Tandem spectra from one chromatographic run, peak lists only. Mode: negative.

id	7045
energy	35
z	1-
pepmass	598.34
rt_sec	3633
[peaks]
538.40  100 / 539.38  57 / 552.51  5 / 553.49  3

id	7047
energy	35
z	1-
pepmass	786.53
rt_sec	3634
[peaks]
281.34  2 / 283.38  4 / 415.32  3 / 417.22  7 / 419.32  10 / 437.29  3 / 699.47  100

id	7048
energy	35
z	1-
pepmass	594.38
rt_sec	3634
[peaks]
534.39  100

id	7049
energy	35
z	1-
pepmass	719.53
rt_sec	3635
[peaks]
599.41  2 / 659.54  100 / 701.25  3

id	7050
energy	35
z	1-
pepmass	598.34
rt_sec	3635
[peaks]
283.25  2 / 467.36  3 / 538.38  100 / 539.41  63 / 552.48  4 / 553.32  3 / 581.41  3

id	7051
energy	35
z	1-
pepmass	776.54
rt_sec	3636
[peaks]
291.14  2 / 371.36  3 / 384.38  2 / 399.91  4 / 576.02  3 / 626.48  4 / 688.56  5 / 689.63  2 /
714.50  2 / 715.78  10 / 716.46  100 / 723.70  3 / 732.41  4 / 744.79  2 / 746.58  5

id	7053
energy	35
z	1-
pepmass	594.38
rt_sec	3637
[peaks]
534.44  100 / 548.58  4

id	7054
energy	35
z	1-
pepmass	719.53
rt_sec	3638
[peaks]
650.56  2 / 659.59  100 / 701.20  4

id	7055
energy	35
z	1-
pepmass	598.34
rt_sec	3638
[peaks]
538.34  100 / 539.39  65 / 552.27  4 / 553.36  5 / 581.35  3

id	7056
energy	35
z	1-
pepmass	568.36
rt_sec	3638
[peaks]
507.33  3 / 508.47  100 / 522.09  3 / 532.26  6

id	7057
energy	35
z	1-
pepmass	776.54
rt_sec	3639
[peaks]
281.43  2 / 290.27  3 / 581.10  3 / 683.60  3 / 688.83  10 / 691.09  2 / 716.47  100 / 729.94  3 /
751.91  3 / 758.66  4

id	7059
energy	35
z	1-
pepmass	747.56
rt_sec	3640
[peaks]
687.60  100

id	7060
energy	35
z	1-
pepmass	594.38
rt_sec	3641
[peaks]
534.38  100

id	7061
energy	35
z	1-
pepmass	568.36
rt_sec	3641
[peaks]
508.38  100 / 531.51  4 / 532.14  7 / 549.84  3

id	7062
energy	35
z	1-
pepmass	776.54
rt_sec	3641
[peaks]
716.46  100 / 730.09  2 / 740.45  3

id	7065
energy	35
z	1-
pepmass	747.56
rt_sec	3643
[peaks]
687.60  100

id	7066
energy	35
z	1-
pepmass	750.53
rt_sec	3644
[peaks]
688.92  2 / 689.74  23 / 690.57  100

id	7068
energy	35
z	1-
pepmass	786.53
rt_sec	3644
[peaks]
281.73  4 / 284.21  2 / 416.93  2 / 418.24  9 / 419.49  10 / 420.41  13 / 435.31  2 / 437.38  4 /
698.95  2 / 699.87  19 / 700.47  100 / 701.55  63 / 742.70  3 / 743.49  3 / 770.63  3

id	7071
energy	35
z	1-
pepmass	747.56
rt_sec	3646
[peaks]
687.60  100

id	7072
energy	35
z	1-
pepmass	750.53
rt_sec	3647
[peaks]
689.71  21 / 690.49  100

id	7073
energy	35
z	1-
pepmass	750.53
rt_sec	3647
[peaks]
690.25  9 / 691.45  100

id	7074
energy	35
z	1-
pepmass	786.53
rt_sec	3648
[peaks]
279.38  2 / 281.30  4 / 283.33  2 / 415.27  3 / 417.34  7 / 418.43  5 / 419.45  14 / 420.44  6 /
437.32  5 / 699.45  100 / 700.41  73

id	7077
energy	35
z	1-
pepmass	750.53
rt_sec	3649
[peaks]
689.78  20 / 690.48  100

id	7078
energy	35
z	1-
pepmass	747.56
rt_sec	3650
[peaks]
687.58  22 / 688.59  100

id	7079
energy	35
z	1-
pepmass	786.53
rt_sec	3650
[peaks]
281.26  3 / 283.35  5 / 415.35  4 / 417.32  8 / 418.28  2 / 419.28  13 / 420.42  6 / 437.42  3 /
699.44  100 / 700.45  56

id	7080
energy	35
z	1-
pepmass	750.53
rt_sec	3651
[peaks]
690.28  10 / 691.48  100

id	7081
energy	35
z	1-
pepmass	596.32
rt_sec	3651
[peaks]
534.36  4 / 535.61  33 / 536.45  100 / 550.01  2 / 560.12  3

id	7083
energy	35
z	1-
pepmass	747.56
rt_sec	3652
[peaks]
687.69  15 / 688.64  100 / 730.43  2

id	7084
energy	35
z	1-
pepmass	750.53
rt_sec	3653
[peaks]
255.36  3 / 690.63  41 / 691.50  100 / 733.41  2

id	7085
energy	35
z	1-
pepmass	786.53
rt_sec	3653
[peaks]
281.38  3 / 283.31  6 / 415.28  4 / 417.26  9 / 419.37  14 / 420.42  4 / 437.36  3 / 699.43  100 /
700.45  62

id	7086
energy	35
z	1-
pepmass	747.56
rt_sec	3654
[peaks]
645.21  2 / 687.74  4 / 688.86  17 / 689.65  100 / 705.87  3 / 731.13  2

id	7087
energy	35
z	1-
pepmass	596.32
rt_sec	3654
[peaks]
534.61  4 / 535.39  23 / 536.35  100 / 550.14  3 / 560.77  2

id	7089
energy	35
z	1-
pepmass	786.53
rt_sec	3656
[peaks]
281.33  2 / 283.28  5 / 415.39  3 / 417.23  7 / 419.29  11 / 437.33  5 / 699.41  100

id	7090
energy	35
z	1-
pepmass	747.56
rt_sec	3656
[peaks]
687.88  19 / 688.64  100

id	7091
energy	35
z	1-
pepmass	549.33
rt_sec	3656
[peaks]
183.09  4 / 253.09  68 / 313.37  100 / 323.27  4 / 478.03  4 / 503.18  4 / 505.42  3 / 512.28  2 /
513.22  4 / 514.20  4

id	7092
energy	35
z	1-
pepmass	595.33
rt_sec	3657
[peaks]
531.11  4 / 534.35  100 / 535.36  36 / 548.58  5 / 549.37  4 / 576.87  3

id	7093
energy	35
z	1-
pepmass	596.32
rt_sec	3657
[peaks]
534.57  2 / 535.32  23 / 536.33  100 / 550.05  3

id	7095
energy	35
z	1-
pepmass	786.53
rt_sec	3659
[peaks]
279.38  2 / 281.38  4 / 283.35  7 / 415.35  3 / 417.33  7 / 419.26  12 / 437.33  3 / 698.88  9 /
699.51  100

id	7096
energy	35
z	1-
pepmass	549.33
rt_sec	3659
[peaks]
253.09  77 / 313.29  100 / 503.03  4 / 513.20  7 / 531.20  3

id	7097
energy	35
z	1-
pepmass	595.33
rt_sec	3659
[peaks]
357.00  3 / 399.15  4 / 534.42  100 / 535.50  43 / 549.37  15

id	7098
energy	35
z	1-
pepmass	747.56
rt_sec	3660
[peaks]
687.51  4 / 688.56  14 / 689.62  100 / 703.66  3

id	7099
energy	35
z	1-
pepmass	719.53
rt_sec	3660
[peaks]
659.55  100

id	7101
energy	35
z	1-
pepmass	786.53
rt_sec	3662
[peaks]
279.31  2 / 281.25  2 / 283.35  6 / 415.25  4 / 417.32  6 / 419.28  12 / 437.32  2 / 699.39  100

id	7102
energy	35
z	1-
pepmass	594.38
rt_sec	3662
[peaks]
534.41  100 / 548.27  4 / 558.06  3 / 576.05  3

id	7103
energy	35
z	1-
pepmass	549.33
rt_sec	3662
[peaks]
253.14  61 / 313.37  100 / 323.18  4 / 503.39  2 / 511.15  6 / 512.31  9 / 513.23  4

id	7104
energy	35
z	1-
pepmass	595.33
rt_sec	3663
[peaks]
534.37  100 / 535.43  47 / 549.25  4 / 577.14  2

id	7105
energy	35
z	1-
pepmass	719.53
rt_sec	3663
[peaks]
659.61  100 / 683.08  4 / 701.38  3

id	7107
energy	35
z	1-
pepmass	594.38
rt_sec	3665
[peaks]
534.38  100 / 548.46  3

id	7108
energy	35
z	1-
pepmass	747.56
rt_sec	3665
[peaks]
687.72  4 / 688.78  14 / 689.60  100 / 713.28  2

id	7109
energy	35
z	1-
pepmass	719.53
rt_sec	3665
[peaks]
659.62  100

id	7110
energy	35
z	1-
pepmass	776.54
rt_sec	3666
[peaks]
281.11  2 / 329.42  2 / 716.49  100 / 732.19  5

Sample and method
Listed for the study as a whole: food metagenome, blank sample
MS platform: LTQ-FT (Thermo Fisher Scientific)
Sample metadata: food: Bread; organism: food metagenome
Project: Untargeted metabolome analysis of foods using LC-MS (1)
